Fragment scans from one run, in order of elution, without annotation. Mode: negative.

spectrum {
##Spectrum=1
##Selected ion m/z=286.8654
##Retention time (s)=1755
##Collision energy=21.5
[255.8760:59]
[254.9023:53]
[254.8752:999]
[160.8878:116]
[149.1032:28]
[134.8927:29]
[112.9842:92]
[88.8997:27]
[77.9410:31]
[57.9609:24]
[51.0662:27]
}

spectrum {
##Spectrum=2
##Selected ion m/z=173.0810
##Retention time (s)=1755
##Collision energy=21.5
[173.0811:999]
[152.0055:54]
[129.8776:126]
[128.8801:67]
[112.9841:150]
[112.8974:50]
[111.0802:464]
[69.8983:189]
[69.8939:373]
[66.0814:64]
[59.0123:82]
}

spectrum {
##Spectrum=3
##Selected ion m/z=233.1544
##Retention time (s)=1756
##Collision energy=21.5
[233.1544:999]
[201.9404:63]
[200.9397:28]
[189.1395:17]
[188.9416:46]
[138.9987:241]
[131.0152:16]
[112.9841:97]
[83.0485:24]
}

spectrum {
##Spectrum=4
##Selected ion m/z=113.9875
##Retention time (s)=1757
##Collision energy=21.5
[113.9877:202]
[97.9298:39]
[69.9976:801]
[68.9942:999]
[59.0487:48]
[57.0330:43]
}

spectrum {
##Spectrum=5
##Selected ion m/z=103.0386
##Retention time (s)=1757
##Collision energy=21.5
[103.0385:233]
[80.9761:80]
[61.9867:93]
[59.0486:258]
[57.0331:999]
}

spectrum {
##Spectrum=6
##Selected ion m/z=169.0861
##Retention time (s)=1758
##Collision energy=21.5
[169.0859:480]
[134.8648:97]
[125.0958:999]
[125.0591:75]
[118.0811:65]
[73.9726:75]
[66.0128:62]
}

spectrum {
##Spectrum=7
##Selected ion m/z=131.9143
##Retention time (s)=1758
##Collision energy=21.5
[115.9194:999]
[100.9326:49]
[99.9242:105]
[98.9791:38]
}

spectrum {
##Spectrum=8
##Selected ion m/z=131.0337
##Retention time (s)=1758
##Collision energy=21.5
[131.0339:258]
[126.9209:215]
[113.9249:952]
[107.9523:183]
[99.9244:721]
[87.0438:999]
[85.0642:391]
[79.0415:195]
}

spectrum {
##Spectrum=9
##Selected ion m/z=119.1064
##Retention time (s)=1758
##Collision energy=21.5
[101.9228:417]
[100.9242:999]
[61.9867:839]
}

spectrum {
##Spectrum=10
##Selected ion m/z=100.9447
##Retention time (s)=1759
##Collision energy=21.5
[100.9446:999]
[93.9343:27]
[70.8875:152]
[59.0839:26]
[54.0052:25]
[51.0542:26]
}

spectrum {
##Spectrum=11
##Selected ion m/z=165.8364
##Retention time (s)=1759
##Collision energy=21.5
[165.8363:999]
[103.1401:45]
}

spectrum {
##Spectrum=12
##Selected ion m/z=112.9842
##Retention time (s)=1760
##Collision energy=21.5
[112.9842:99]
[68.9942:999]
[59.0487:21]
}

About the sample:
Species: Solanum lycopersicum
MS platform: Thermo Q Exactive Plus Orbitrap
Material: roots
Treatment: hypoxia (48 h waterlogging)
Strain: Moneymaker
Method: C30 reversed phase, negative mode
Extract: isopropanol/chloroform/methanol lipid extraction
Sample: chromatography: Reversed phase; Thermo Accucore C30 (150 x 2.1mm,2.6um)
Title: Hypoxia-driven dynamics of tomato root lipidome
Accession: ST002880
